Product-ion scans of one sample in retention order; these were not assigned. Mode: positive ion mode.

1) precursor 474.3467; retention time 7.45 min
[
193.0876=212
233.1788=110
250.2156=85
268.0319=130
277.1653=215
278.1662=281
295.1701=999
296.1761=164
297.1737=192
303.1927=92
305.2140=144
314.1962=64
324.3006=123
328.9886=124
339.3429=142
355.1135=155
356.8401=123
367.1423=128
367.2708=80
377.2052=194
378.0461=69
391.2714=84
421.1102=87
426.2660=124
442.2394=128
471.1163=114
]

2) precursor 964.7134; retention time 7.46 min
[
215.1595=644
233.1758=999
276.1336=693
321.1205=677
350.1508=548
369.2532=516
370.6974=612
425.2560=588
437.2441=483
446.2464=588
475.2938=524
480.2749=556
532.0311=556
592.7662=677
600.4991=612
650.4633=524
651.2180=524
668.1055=814
679.3483=596
682.3923=475
685.5380=604
703.2660=733
738.4215=483
792.3950=919
797.4668=612
859.4365=814
905.4571=524
923.0200=475
]

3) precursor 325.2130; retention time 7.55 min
[
186.2263=568
219.0863=134
222.1872=264
241.2038=328
255.2127=271
287.2325=124
310.3045=170
317.1402=241
325.2156=999
]

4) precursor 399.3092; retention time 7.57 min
[
184.0736=91
203.1484=94
207.0224=33
228.0820=89
232.0168=75
232.0909=75
246.9928=98
247.0788=101
254.2780=79
283.2684=80
285.1558=59
305.1038=59
311.1812=56
337.2082=57
341.0299=71
341.1782=123
359.1873=209
361.1945=103
361.2296=92
363.1733=39
365.1410=48
375.1567=52
377.1938=73
380.3112=46
383.1277=60
383.1572=76
383.2113=38
399.3074=999
]

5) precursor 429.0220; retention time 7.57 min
[
173.0963=99
210.1355=100
220.0309=139
234.0309=181
244.2142=92
247.2515=97
253.1882=91
260.8768=132
262.0340=999
263.0338=173
264.0574=135
265.1581=117
288.0114=147
313.2760=82
316.1882=89
325.2149=65
329.0321=121
333.1838=99
338.9992=107
339.2266=78
341.1811=139
359.1879=340
399.9908=69
413.2990=67
415.1285=67
426.3690=121
427.2730=84
427.3092=91
]

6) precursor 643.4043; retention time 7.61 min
[
301.1466=79
309.1092=43
313.1941=46
321.0931=41
322.2910=65
341.1779=739
342.1771=69
343.2042=46
358.8693=47
359.1907=999
360.1956=315
361.2053=55
363.2153=60
377.2020=295
378.1920=83
389.2279=56
425.3045=81
437.2292=51
483.2748=51
494.2950=68
522.2620=42
527.2728=48
580.3361=43
581.3183=48
582.3918=62
641.3319=42
641.3984=43
643.4069=119
]

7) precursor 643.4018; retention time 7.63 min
[
175.0941=87
190.1284=94
274.1841=73
277.1959=94
281.1092=123
298.1248=82
335.7287=95
341.1783=831
342.1808=92
343.2142=103
345.2125=94
347.1891=92
359.1876=999
360.1863=70
377.1953=348
378.2061=136
379.2062=127
386.9231=87
399.1355=78
446.2464=72
500.3767=77
520.1782=77
539.3575=69
551.1792=91
571.2214=84
587.0001=69
599.0815=69
641.4736=117
]

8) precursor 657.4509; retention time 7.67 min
[
287.1452=52
295.9557=51
306.1619=52
311.1012=73
325.2112=999
326.2184=139
327.1156=55
327.2138=48
335.1622=58
355.2290=227
356.2432=74
357.1587=106
358.1463=59
359.1783=48
375.1587=223
377.2132=55
377.2568=70
378.2029=61
419.2239=46
448.1692=62
497.2817=64
541.1926=48
561.4866=49
579.1385=45
584.0615=54
597.4805=52
640.4325=44
655.0135=49
]

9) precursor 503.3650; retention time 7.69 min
[
175.1295=355
189.1095=999
202.1299=442
229.1486=329
261.2195=570
276.9794=550
315.2353=369
329.1517=610
335.1020=429
377.1612=711
377.2150=349
389.2399=577
390.2751=369
392.2058=295
404.9196=597
469.0187=429
474.1524=174
484.3593=429
485.2386=362
]

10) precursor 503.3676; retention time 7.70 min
[
180.1014=460
189.1139=305
190.1215=460
221.1207=411
230.1576=164
233.1720=181
237.1627=314
247.1664=358
249.1105=999
291.0746=305
314.8652=358
317.1946=305
323.2177=340
326.2075=323
340.3210=164
344.7919=380
353.2793=270
355.9620=190
359.1821=225
369.1754=433
377.1215=234
396.2177=327
435.1618=345
468.2403=283
489.2218=208
501.3444=331
]

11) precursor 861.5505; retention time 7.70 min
[
283.0103=60
502.3192=41
507.2713=999
508.2744=409
509.2921=75
511.2024=133
599.5024=54
600.5076=52
601.5233=49
677.3226=47
745.4800=47
804.5386=84
806.5661=42
]

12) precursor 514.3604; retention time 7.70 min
[
175.1322=98
213.0730=90
242.1073=111
273.1642=99
278.2301=100
291.2149=89
321.2315=80
331.2101=176
334.2331=63
336.1775=126
364.7639=105
377.1879=89
389.2422=239
392.7698=80
420.8747=64
429.2802=94
446.2802=80
447.2989=250
465.3176=83
471.2966=79
487.3206=105
503.3104=110
504.3195=80
505.3166=66
511.2123=999
511.3580=87
512.2139=672
512.2986=90
]

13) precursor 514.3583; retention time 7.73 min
[
193.1086=102
233.1701=128
234.0722=91
241.0906=87
256.1582=125
307.1130=98
314.2070=143
336.1924=131
339.2886=129
368.2846=94
371.2408=172
389.2660=287
390.2480=119
390.2929=116
399.9364=123
445.2961=87
446.3015=92
447.2900=315
447.3251=94
455.2156=108
457.1888=101
467.2177=85
475.2437=102
505.3367=104
507.3414=98
511.2039=999
511.2990=159
512.2151=348
]

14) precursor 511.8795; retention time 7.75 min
[
175.1395=384
193.1477=367
199.1862=570
209.0876=356
210.0449=412
215.0455=423
237.0746=435
255.1563=598
258.0427=423
272.0789=406
281.1087=435
313.2016=485
355.2228=525
367.2678=412
388.2412=350
389.2504=999
401.1335=378
403.2352=457
435.1787=525
447.2921=598
457.2757=463
478.2130=435
491.2107=356
505.3231=937
508.2640=514
509.3069=350
510.2250=435
510.3020=610
]

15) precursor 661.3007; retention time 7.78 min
[
229.9395=18
243.1527=20
323.2056=19
337.2192=24
341.1754=17
343.2059=27
350.2014=16
355.2612=22
359.1920=25
360.1805=23
360.2115=18
378.2618=17
395.2066=30
414.7044=24
455.1431=52
457.1338=16
492.3210=16
503.4975=21
523.5188=17
530.3151=16
583.2435=18
605.2434=105
606.2697=55
613.3935=21
625.3965=22
640.3366=17
642.0619=19
661.3027=999
]

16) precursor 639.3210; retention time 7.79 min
[
213.0703=162
229.1529=143
235.1258=120
240.1352=120
257.1365=131
271.1526=123
280.1847=134
316.2421=120
325.2076=147
331.1354=125
333.2522=140
337.1057=306
337.2740=146
343.2249=128
352.1884=120
353.1960=170
369.1838=999
370.1939=122
377.0896=215
378.1031=158
393.0862=119
419.2017=115
433.1487=144
539.2722=142
584.2711=212
600.3280=120
611.3270=449
639.3237=250
]

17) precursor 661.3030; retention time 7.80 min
[
191.0687=89
228.2388=125
308.2150=103
310.2369=63
317.2069=88
356.2823=68
357.2196=76
358.2406=67
372.2768=68
395.1999=73
440.1610=106
445.2141=55
456.1403=92
468.8788=68
529.2759=85
546.1932=61
549.1834=59
563.3313=110
583.2587=78
605.2468=56
606.2418=139
606.2889=74
616.3071=107
641.3248=65
643.4149=67
652.2093=85
658.3140=54
661.2991=999
]

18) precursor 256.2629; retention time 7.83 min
[
173.1364=67
176.1132=57
177.1051=70
187.1492=70
191.1900=62
196.0893=65
200.1934=51
201.1599=108
214.1706=66
215.2187=67
229.1374=42
256.2612=999
]

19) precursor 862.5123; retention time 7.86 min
[
190.1688=153
266.0519=157
300.2927=176
321.1198=164
374.7390=155
423.2249=142
438.3919=257
503.3243=155
574.2527=164
576.2377=155
599.4985=718
600.4964=315
621.4866=516
622.4927=414
623.5081=166
627.3693=164
718.4438=168
739.4342=198
745.4683=731
746.4796=202
748.4930=145
802.3695=136
804.5513=939
805.5563=999
814.5242=238
820.5240=155
826.4562=159
859.5204=174
]

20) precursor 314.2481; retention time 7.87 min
[
189.1142=228
190.1264=112
201.1171=67
216.1432=96
227.0154=58
227.1390=34
238.8815=73
255.1555=64
255.2295=67
256.2754=98
257.1715=76
284.2037=51
286.2510=87
295.1927=47
314.2474=999
]

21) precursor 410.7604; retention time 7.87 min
[
181.0324=97
181.0952=108
181.1646=87
189.1227=82
195.1133=95
198.1509=102
200.1595=119
215.1369=108
228.1921=132
246.1091=88
267.1694=92
309.2590=153
310.9719=95
312.1769=88
319.1905=229
321.1956=91
328.1131=115
337.2023=999
338.2039=307
355.2111=343
356.2191=227
357.2269=82
358.2359=83
373.1660=92
375.1562=87
377.1553=110
377.2200=87
395.2345=98
]

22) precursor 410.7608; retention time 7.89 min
[
184.0652=73
197.1406=73
215.1756=106
225.1221=71
229.1554=112
249.1661=78
251.1766=85
263.2357=75
277.0747=128
297.1099=119
314.2788=72
319.1942=324
322.2030=75
322.8518=65
323.0422=85
337.2047=999
338.2022=146
339.2180=140
342.3357=70
350.1923=104
355.2224=145
356.2185=147
363.2632=68
377.1630=82
393.1948=74
395.3271=80
408.3545=77
409.0454=65
]

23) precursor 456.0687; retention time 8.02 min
[
179.9990=229
182.0073=107
185.1299=105
188.1180=92
191.1022=90
192.9910=100
201.0926=105
207.0054=945
213.1264=99
216.0999=160
219.0970=140
219.2057=263
222.1368=102
245.1501=123
255.0146=100
255.1025=401
256.1002=258
262.0761=106
272.0513=243
273.1831=103
274.0475=88
286.3578=112
289.0804=999
290.0847=159
296.0671=90
315.2335=245
354.1637=110
402.3116=96
]

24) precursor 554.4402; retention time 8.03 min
[
283.2628=242
284.2656=143
300.2850=42
304.2741=41
314.1934=55
318.1256=44
337.1967=57
340.3206=999
341.3211=205
389.2509=55
554.4387=116
]

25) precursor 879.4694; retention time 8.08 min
[
224.1382=57
240.9269=42
263.2296=36
264.2395=41
283.0205=206
306.0052=39
341.2083=38
378.2705=39
434.2293=50
447.2676=47
449.2961=86
449.9527=40
451.3183=380
452.3154=89
453.3126=81
468.3391=42
469.3238=45
481.3004=53
502.3299=95
599.5176=60
680.4314=46
760.1736=38
804.5309=42
805.5833=41
808.5333=38
836.4952=45
877.6213=38
879.4698=999
]

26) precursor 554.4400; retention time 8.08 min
[
230.1168=73
237.0827=79
239.1409=61
260.1315=64
273.0953=56
283.2583=175
308.1453=64
319.1833=41
334.1895=56
337.2030=59
340.3205=999
341.3293=216
366.3419=147
407.2621=60
447.2917=50
471.3649=74
472.3428=79
485.2390=64
527.1458=41
552.2864=94
554.4403=97
]

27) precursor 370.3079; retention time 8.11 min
[
203.0230=47
206.1083=49
211.1489=57
229.9957=35
252.2700=39
254.1351=39
255.1988=64
265.3002=55
266.2804=57
294.2797=36
301.0730=53
322.2776=49
324.3238=48
329.1971=44
333.1666=90
334.1701=49
337.2096=47
340.2603=23
350.2989=37
352.3067=35
368.4200=38
370.3094=999
]

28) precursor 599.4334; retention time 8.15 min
[
319.1949=295
320.2000=139
321.2232=69
322.2249=48
337.2045=999
338.2062=274
355.2166=251
]

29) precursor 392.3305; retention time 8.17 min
[
172.1609=47
174.1288=36
179.0802=42
181.1065=40
185.1342=43
201.1573=56
213.1193=43
223.1494=54
226.1619=64
229.1641=42
231.1741=41
235.1495=59
237.1595=81
238.1697=51
249.1627=76
250.1745=46
251.0426=41
251.1773=98
253.0558=41
267.1973=124
284.1074=55
288.0220=55
297.1046=44
322.2392=38
333.1600=34
360.2746=40
376.3140=31
392.3296=999
]

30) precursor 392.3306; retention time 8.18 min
[
172.1091=37
174.1276=59
175.1341=33
186.1312=34
195.1212=46
197.1570=27
207.1153=34
211.1523=56
214.1392=42
223.0453=28
227.1260=30
227.1648=32
235.2984=43
236.1443=30
239.1754=30
240.1714=33
245.2229=43
249.1454=49
250.1710=101
251.1781=35
261.1601=31
268.2263=47
300.0914=30
372.1989=37
375.3064=47
390.2529=33
390.3347=30
392.3313=999
]

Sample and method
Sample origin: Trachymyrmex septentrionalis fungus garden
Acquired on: maXis
Study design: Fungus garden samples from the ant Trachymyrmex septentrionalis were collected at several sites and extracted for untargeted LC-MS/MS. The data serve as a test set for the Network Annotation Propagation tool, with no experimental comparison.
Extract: dichloromethane/methanol
Method: C18 reversed phase, ESI, maXis Q-TOF
Material: fungus garden
Study: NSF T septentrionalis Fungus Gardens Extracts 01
